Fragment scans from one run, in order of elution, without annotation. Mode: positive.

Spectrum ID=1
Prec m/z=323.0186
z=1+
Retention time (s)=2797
                      MZ    RelativeIntensity (%)
                 323.019                       99
                 305.028                       23
                 304.024                      100
                 295.024                       18
                 251.034                       14
$$$$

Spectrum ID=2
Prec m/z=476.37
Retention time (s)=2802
                      MZ    RelativeIntensity (%)
                 467.324                       13
                 459.099                       47
                 459.063                       15
                 457.885                        8
                 450.062                       40
                 431.087                       24
                 405.089                       16
                 384.050                      100
                 368.076                       17
                 324.725                        8
                 322.381                        9
                 285.706                        8
                 271.793                        8
                 199.039                        8
                 169.188                        8
                 164.138                        8
                 160.159                        9
                 145.885                        8
                 139.064                        8
                 122.952                        8
                 122.017                        9
$$$$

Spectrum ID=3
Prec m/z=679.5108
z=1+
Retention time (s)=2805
                      MZ    RelativeIntensity (%)
                 679.516                      100
                 663.514                        2
                 662.510                       16
                 661.507                       45
                 643.496                        4
                 569.479                        2
                 562.400                        5
                 453.346                        3
                 452.363                        7
                 436.320                        4
                 435.337                       12
                 336.231                        5
                 326.283                        3
                 209.167                        2
$$$$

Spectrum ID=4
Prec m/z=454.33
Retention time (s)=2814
                      MZ    RelativeIntensity (%)
                 436.337                       16
                 435.333                      100
                 417.323                        5
                 336.228                       18
                 226.191                        8
                 210.149                        6
                 209.165                       26
$$$$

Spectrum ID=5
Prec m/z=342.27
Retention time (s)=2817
                      MZ    RelativeIntensity (%)
                 332.257                       10
                 324.265                       29
                 314.280                       26
                 277.731                       12
                 277.230                        5
                 255.170                      100
                 198.149                       42
                 170.154                        3
                 145.134                        4
$$$$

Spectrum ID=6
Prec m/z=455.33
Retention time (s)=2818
                      MZ    RelativeIntensity (%)
                 455.329                       22
                 437.339                       16
                 437.320                       14
                 436.337                      100
                 418.326                        6
                 337.231                       17
                 336.228                       13
                 227.195                        5
                 226.191                        5
                 211.152                        4
                 210.168                       19
                 210.149                       15
                 209.165                       24
$$$$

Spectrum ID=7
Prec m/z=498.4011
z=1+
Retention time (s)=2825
                      MZ    RelativeIntensity (%)
                 496.315                        5
                 481.341                        7
                 480.882                       13
                 459.229                        4
                 453.346                      100
                 404.214                        4
                 391.746                       12
                 339.040                        4
                 300.056                        4
                 297.744                        4
                 297.734                        5
                 294.987                        5
                 266.051                        4
                 243.208                        4
                 237.847                        4
                 161.001                        4
                 158.949                        4
                 148.053                        4
$$$$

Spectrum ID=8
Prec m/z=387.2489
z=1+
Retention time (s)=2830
                      MZ    RelativeIntensity (%)
                 369.238                      100
                 355.223                       32
                 337.212                       35
                 227.176                        3
$$$$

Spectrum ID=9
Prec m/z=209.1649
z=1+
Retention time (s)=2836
                      MZ    RelativeIntensity (%)
                 209.165                       42
                 192.138                        7
                 139.087                      100
                 127.087                       61
                 110.060                       10
                 100.112                       85
                  96.081                        4
                  83.085                        4
$$$$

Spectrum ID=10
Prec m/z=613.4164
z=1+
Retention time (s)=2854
                      MZ    RelativeIntensity (%)
                 613.421                       37
                 596.414                       21
                 595.411                      100
                 582.399                        5
                 581.395                       24
                 577.400                        7
                 564.388                        3
                 563.385                       23
                 485.373                        3
                 468.346                        8
                 454.330                        8
                 453.347                       13
                 436.320                        7
                 435.336                        6
                 369.241                       26
                 355.225                       12
                 337.214                       33
                 336.230                        5
                 259.203                        6
                 210.150                        9
$$$$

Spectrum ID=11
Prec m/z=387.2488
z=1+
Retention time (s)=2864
                      MZ    RelativeIntensity (%)
                 369.238                      100
                 355.223                       31
                 337.212                       36
                 227.175                        3
$$$$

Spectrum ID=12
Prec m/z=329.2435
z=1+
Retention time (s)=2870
                      MZ    RelativeIntensity (%)
                 311.233                       12
                 242.139                       34
                 224.128                        5
                 198.149                      100
                 170.154                        7
                 114.091                       14
$$$$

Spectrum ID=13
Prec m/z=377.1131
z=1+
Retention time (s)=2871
                      MZ    RelativeIntensity (%)
                 377.113                       39
                 349.082                      100
                 331.071                       16
                 321.051                       12
$$$$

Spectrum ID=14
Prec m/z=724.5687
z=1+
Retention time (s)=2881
                      MZ    RelativeIntensity (%)
                 706.487                        6
                 706.200                        3
                 616.173                        7
                 524.117                      100
                 523.114                       43
                 506.107                       46
                 505.103                       14
$$$$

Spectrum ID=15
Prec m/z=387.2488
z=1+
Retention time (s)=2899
                      MZ    RelativeIntensity (%)
                 369.238                      100
                 355.223                       30
                 337.212                       33
                 227.176                        3
$$$$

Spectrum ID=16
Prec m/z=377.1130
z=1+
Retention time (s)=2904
                      MZ    RelativeIntensity (%)
                 377.113                       56
                 349.082                      100
                 331.071                       19
                 321.051                       13
$$$$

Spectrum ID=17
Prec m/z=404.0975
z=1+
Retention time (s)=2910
                      MZ    RelativeIntensity (%)
                 395.289                        8
                 394.786                       25
                 386.071                        9
                 385.261                        3
                 372.247                       43
                 371.244                      100
                 370.242                       13
                 369.238                       10
                 359.060                       11
                 344.413                        3
                 340.222                        4
                 339.219                       16
                 338.215                        4
                 335.089                        3
$$$$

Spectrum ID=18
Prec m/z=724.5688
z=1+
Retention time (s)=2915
                      MZ    RelativeIntensity (%)
                 706.488                        4
                 706.200                        5
                 701.435                        4
                 679.415                        4
                 616.172                        9
                 524.117                      100
                 523.114                       49
                 518.200                        3
                 506.107                       34
                 505.104                       18
                 472.739                        3
                 261.975                        3
$$$$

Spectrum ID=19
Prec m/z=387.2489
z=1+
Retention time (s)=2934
                      MZ    RelativeIntensity (%)
                 369.238                      100
                 355.223                       32
                 337.212                       37
                 227.176                        3
$$$$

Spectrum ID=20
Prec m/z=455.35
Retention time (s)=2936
                      MZ    RelativeIntensity (%)
                 455.350                       60
                 437.339                       10
                 436.336                      100
                 418.326                        6
                 337.232                       16
                 336.228                        6
                 227.195                        5
                 226.191                        5
                 211.152                        3
                 210.168                       17
                 210.149                        4
                 209.165                       17
$$$$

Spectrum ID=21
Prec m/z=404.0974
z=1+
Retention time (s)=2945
                      MZ    RelativeIntensity (%)
                 386.279                        5
                 386.266                        4
                 386.083                        5
                 386.071                        4
                 372.247                      100
                 371.244                       53
                 370.242                       20
                 369.240                        4
                 340.221                       12
                 339.218                        7
                 338.215                        5
$$$$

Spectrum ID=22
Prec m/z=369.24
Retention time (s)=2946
                      MZ    RelativeIntensity (%)
                 351.069                       36
                 350.066                       11
                 337.212                      100
                 242.175                        6
                 228.159                        6
                 227.175                        4
                 210.149                       11
$$$$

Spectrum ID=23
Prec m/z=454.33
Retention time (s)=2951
                      MZ    RelativeIntensity (%)
                 436.337                       24
                 435.333                      100
                 417.323                        5
                 336.228                       20
                 226.191                       10
                 210.149                        6
                 209.165                       30
$$$$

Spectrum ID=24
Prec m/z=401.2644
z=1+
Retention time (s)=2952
                      MZ    RelativeIntensity (%)
                 384.258                        5
                 370.242                      100
                 369.239                       12
                 338.216                       19
                 337.212                        3
$$$$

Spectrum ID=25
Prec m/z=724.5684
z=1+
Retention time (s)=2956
                      MZ    RelativeIntensity (%)
                 706.195                        7
                 679.412                        5
                 616.172                       33
                 583.082                        3
                 524.117                      100
                 523.115                       41
                 506.107                       29
                 505.105                       14
                 448.693                        4
                 423.435                        3
                 397.132                        3
                 354.086                        4
                 298.033                        3
                 283.022                        3
                 266.163                        3
                 263.218                        4
$$$$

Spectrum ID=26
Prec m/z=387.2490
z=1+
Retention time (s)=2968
                      MZ    RelativeIntensity (%)
                 369.238                      100
                 355.223                       32
                 337.212                       35
                 227.175                        3
$$$$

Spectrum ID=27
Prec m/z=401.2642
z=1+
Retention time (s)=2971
                      MZ    RelativeIntensity (%)
                 401.265                       11
                 383.254                        6
                 370.242                        4
                 369.238                      100
                 337.212                       48
                 242.175                       10
                 228.159                        5
                 227.175                        4
                 210.149                        9
$$$$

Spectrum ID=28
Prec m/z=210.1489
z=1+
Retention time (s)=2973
                      MZ    RelativeIntensity (%)
                 210.149                      100
                 193.122                        3
                 192.138                       29
                 182.154                       71
                 175.112                        4
                 166.159                        4
                 164.143                        6
                 149.133                        3
                 147.117                        7
                 140.071                       19
                 128.071                       45
                 126.091                        7
                 112.076                        6
                 111.044                       21
                 100.112                        7
                 100.076                        6
$$$$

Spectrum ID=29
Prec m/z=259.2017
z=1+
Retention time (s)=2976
                      MZ    RelativeIntensity (%)
                 259.202                       16
                 242.175                        4
                 227.175                       52
                 210.149                       15
                 209.165                      100
                 117.139                        5
                 100.112                       16
$$$$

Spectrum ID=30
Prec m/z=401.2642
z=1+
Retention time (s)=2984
                      MZ    RelativeIntensity (%)
                 384.258                        6
                 383.254                        4
                 370.242                      100
                 369.238                       68
                 338.216                       25
                 337.212                       14
                 243.179                        3
                 242.175                        3
$$$$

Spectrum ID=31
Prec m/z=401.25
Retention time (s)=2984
                      MZ    RelativeIntensity (%)
                 383.254                        6
                 369.239                      100
                 337.213                       45
                 242.175                        9
                 228.160                        5
                 227.176                        4
                 210.149                        8
$$$$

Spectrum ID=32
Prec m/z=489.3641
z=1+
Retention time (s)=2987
                      MZ    RelativeIntensity (%)
                 471.306                       21
                 471.250                       13
                 471.230                       10
                 471.083                       16
                 457.255                       18
                 444.205                       26
                 444.090                        5
                 431.238                       12
                 426.195                       21
                 413.227                       26
                 401.265                      100
                 400.987                        5
                 399.249                       45
                 369.228                        4
                 367.222                        6
                 364.127                        5
                 348.752                        5
                 338.205                        5
                 323.212                        4
                 244.206                        4
                 175.804                        4
                 140.969                        4
$$$$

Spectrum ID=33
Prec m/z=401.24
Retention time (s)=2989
                      MZ    RelativeIntensity (%)
                 383.255                        6
                 369.239                      100
                 337.213                       43
                 242.176                        8
                 228.160                        5
                 227.176                        4
                 210.149                        7
$$$$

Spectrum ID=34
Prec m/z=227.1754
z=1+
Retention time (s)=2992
                      MZ    RelativeIntensity (%)
                 212.083                       15
                 210.168                      100
                 210.149                       31
                 205.929                        3
                 203.077                        8
                 172.111                        3
                 164.144                        3
                 136.005                        4
$$$$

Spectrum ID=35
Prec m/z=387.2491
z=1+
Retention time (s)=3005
                      MZ    RelativeIntensity (%)
                 369.238                      100
                 355.223                       30
                 337.212                       32
                 227.176                        3
$$$$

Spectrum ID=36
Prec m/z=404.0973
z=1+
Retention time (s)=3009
                      MZ    RelativeIntensity (%)
                 386.067                        9
                 372.247                      100
                 371.244                       36
                 370.242                       18
                 340.220                       11
                 339.219                        6
                 338.216                        4
                 299.304                        3
$$$$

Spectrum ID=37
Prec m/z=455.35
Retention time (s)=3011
                      MZ    RelativeIntensity (%)
                 455.350                       60
                 437.339                       15
                 436.336                      100
                 418.326                        6
                 337.232                       17
                 336.228                        6
                 227.195                        5
                 226.191                        5
                 211.152                        4
                 210.168                       18
                 210.149                        4
                 209.165                       19
$$$$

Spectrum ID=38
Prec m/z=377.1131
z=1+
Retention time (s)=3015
                      MZ    RelativeIntensity (%)
                 377.113                       38
                 349.082                      100
                 331.071                       17
                 321.051                       12
$$$$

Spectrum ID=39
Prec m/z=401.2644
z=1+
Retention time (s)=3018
                      MZ    RelativeIntensity (%)
                 384.258                        5
                 370.242                      100
                 369.239                       26
                 338.216                       21
                 337.212                        6
$$$$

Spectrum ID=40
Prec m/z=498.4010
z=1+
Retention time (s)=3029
                      MZ    RelativeIntensity (%)
                 481.339                        7
                 480.127                       17
                 473.702                        5
                 460.083                        5
                 453.344                      100
                 391.744                       15
                 337.198                        7
                 313.085                        5
                 278.045                        4
                 253.211                        5
                 214.830                        5
                 205.887                        5
                 190.831                        5
                 156.933                        5
                 147.953                        5
$$$$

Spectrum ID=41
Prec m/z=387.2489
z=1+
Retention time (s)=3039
                      MZ    RelativeIntensity (%)
                 369.238                      100
                 355.223                       30
                 337.212                       33
                 227.176                        3
$$$$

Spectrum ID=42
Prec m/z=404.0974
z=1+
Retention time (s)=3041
                      MZ    RelativeIntensity (%)
                 386.263                        6
                 386.086                        3
                 372.247                      100
                 371.245                       51
                 370.242                       16
                 369.236                        4
                 359.060                        4
                 340.221                       15
                 339.219                        8
                 338.215                        5
                 337.206                        3
$$$$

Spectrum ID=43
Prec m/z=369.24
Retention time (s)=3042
                      MZ    RelativeIntensity (%)
                 351.069                       34
                 350.066                        8
                 337.212                      100
                 242.175                        6
                 228.160                        5
                 227.176                        4
                 210.149                       11
$$$$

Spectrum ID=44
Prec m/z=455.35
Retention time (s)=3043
                      MZ    RelativeIntensity (%)
                 455.350                       52
                 437.339                       25
                 436.336                      100
                 418.326                        6
                 337.232                       18
                 336.228                        6
                 227.195                        6
                 226.191                        6
                 211.152                        3
                 210.168                       19
                 210.149                        4
                 209.165                       20
$$$$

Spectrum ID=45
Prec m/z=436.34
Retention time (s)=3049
                      MZ    RelativeIntensity (%)
                 436.337                       18
                 418.326                       28
                 417.323                       34
                 337.232                       54
                 336.228                      100
                 335.245                        5
                 326.280                        4
                 228.160                        5
                 227.195                       16
                 226.191                       51
                 211.152                        6
                 210.168                        7
                 210.149                       17
                 209.165                       24
$$$$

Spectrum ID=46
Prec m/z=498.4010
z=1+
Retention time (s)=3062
                      MZ    RelativeIntensity (%)
                 493.095                        5
                 485.333                        6
                 481.338                        8
                 480.354                        6
                 480.128                       19
                 470.361                        6
                 465.530                        5
                 453.344                      100
                 421.776                        7
                 396.045                        5
                 391.744                       16
                 389.894                        5
                 365.159                        6
                 317.270                        5
                 312.007                        5
                 305.206                        5
                 291.733                        6
                 248.926                        5
                 217.892                        5
                 188.931                        6
                 182.140                        5
$$$$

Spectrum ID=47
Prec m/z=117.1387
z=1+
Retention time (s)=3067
                      MZ    RelativeIntensity (%)
                 100.112                      100
                  78.985                        7
                  58.065                       11
                  54.936                        6
$$$$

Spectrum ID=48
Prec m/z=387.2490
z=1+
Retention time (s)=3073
                      MZ    RelativeIntensity (%)
                 369.238                      100
                 355.223                       31
                 337.212                       34
                 227.175                        3
$$$$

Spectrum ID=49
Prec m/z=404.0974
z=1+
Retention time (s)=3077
                      MZ    RelativeIntensity (%)
                 386.265                        4
                 386.085                        6
                 385.261                        4
                 372.247                      100
                 371.244                       99
                 370.241                       20
                 369.237                        6
                 359.206                       10
                 359.060                        6
                 340.220                       15
                 339.218                       11
                 338.215                        4
$$$$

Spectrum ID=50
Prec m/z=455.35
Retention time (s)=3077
                      MZ    RelativeIntensity (%)
                 455.350                       53
                 437.339                       22
                 436.336                      100
                 418.326                        6
                 337.232                       18
                 336.228                        7
                 227.195                        5
                 226.191                        6
                 211.152                        4
                 210.168                       19
                 210.149                        4
                 209.165                       18
$$$$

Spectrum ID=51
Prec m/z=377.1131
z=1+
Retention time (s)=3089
                      MZ    RelativeIntensity (%)
                 377.113                       35
                 349.082                      100
                 331.071                       17
                 321.051                       12
$$$$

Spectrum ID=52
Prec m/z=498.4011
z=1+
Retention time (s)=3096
                      MZ    RelativeIntensity (%)
                 492.976                        5
                 480.126                       12
                 453.343                      100
                 438.891                        5
                 435.260                        7
                 391.744                       15
                 370.963                        4
                 342.105                        4
                 293.981                        4
                 293.699                        4
                 175.000                        5
                 163.833                        5
                 162.999                        6
$$$$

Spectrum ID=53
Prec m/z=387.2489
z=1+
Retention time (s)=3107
                      MZ    RelativeIntensity (%)
                 369.238                      100
                 355.223                       31
                 337.212                       34
                 227.176                        3
$$$$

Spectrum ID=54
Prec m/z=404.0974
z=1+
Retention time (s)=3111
                      MZ    RelativeIntensity (%)
                 386.077                        4
                 385.259                        4
                 372.247                       78
                 371.245                      100
                 370.242                       20
                 369.238                        3
                 359.059                        6
                 340.221                        7
                 339.217                       12
                 338.215                        7
$$$$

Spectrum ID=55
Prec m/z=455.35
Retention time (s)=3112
                      MZ    RelativeIntensity (%)
                 455.350                       66
                 437.339                        8
                 436.336                      100
                 418.326                        6
                 337.232                       17
                 336.228                        6
                 227.195                        5
                 226.191                        5
                 211.152                        4
                 210.168                       16
                 210.149                        4
                 209.165                       19
$$$$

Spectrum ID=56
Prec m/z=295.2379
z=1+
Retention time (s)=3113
                      MZ    RelativeIntensity (%)
                 295.238                        6
                 277.228                       24
                 227.176                       51
                 212.165                        5
                 210.149                        4
                 209.165                       18
                 185.201                        6
                 168.175                      100
                 166.159                        4
                 100.112                        4
$$$$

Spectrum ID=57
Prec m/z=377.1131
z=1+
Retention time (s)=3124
                      MZ    RelativeIntensity (%)
                 377.113                       34
                 349.082                      100
                 331.071                       18
                 321.051                       12
$$$$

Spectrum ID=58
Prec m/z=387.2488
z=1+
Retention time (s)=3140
                      MZ    RelativeIntensity (%)
                 369.238                      100
                 355.223                       30
                 337.212                       32
$$$$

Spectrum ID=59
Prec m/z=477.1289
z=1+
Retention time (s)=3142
                      MZ    RelativeIntensity (%)
                 460.086                      100
                 459.101                       24
                 453.333                        9
                 450.058                       18
                 442.075                       68
                 437.674                        7
                 417.745                        8
                 405.085                        9
                 384.050                       38
                 368.076                       39
                 353.105                        9
                 302.104                       16
                 285.744                        8
                 242.962                        8
                 209.095                        9
                 175.002                       10
                 173.142                        7
                 168.047                        9
$$$$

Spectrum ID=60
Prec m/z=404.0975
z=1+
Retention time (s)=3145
                      MZ    RelativeIntensity (%)
                 386.065                        4
                 385.263                        3
                 372.247                       59
                 371.245                      100
                 370.242                       15
                 369.238                        8
                 359.059                        5
                 340.221                        5
                 339.219                       13
                 338.217                        6
$$$$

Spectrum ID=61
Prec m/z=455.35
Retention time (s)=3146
                      MZ    RelativeIntensity (%)
                 455.350                       66
                 437.339                       10
                 436.336                      100
                 418.326                        6
                 337.232                       17
                 336.228                        6
                 227.195                        5
                 226.191                        5
                 211.152                        3
                 210.168                       16
                 210.149                        4
                 209.165                       17
$$$$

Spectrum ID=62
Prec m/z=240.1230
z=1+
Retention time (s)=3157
                      MZ    RelativeIntensity (%)
                 233.770                        7
                 223.977                       49
                 222.993                      100
                 222.113                       14
                 221.968                       11
                 208.768                        6
                 204.899                        6
                 201.891                        7
                 198.774                        7
                 195.123                       35
                 170.140                        7
                  96.026                        7
                  89.981                        8
                  89.048                        6
                  74.103                        7
                  69.962                        6
$$$$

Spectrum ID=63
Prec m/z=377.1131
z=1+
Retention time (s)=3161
                      MZ    RelativeIntensity (%)
                 377.113                       37
                 349.082                      100
                 331.071                       19
                 321.051                       12
$$$$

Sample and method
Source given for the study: environmental samples
Mass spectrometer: LTQ Orbitrap Velos Pro
Preparation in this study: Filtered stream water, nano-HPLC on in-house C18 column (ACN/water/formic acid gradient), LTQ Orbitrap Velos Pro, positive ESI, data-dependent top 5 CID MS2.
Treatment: DBNPA biocide
Microcosm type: abiotic
Material: stream water
Setting: East Elk stream
Time: day 7
Health: hydraulic fracturing unimpacted
Title: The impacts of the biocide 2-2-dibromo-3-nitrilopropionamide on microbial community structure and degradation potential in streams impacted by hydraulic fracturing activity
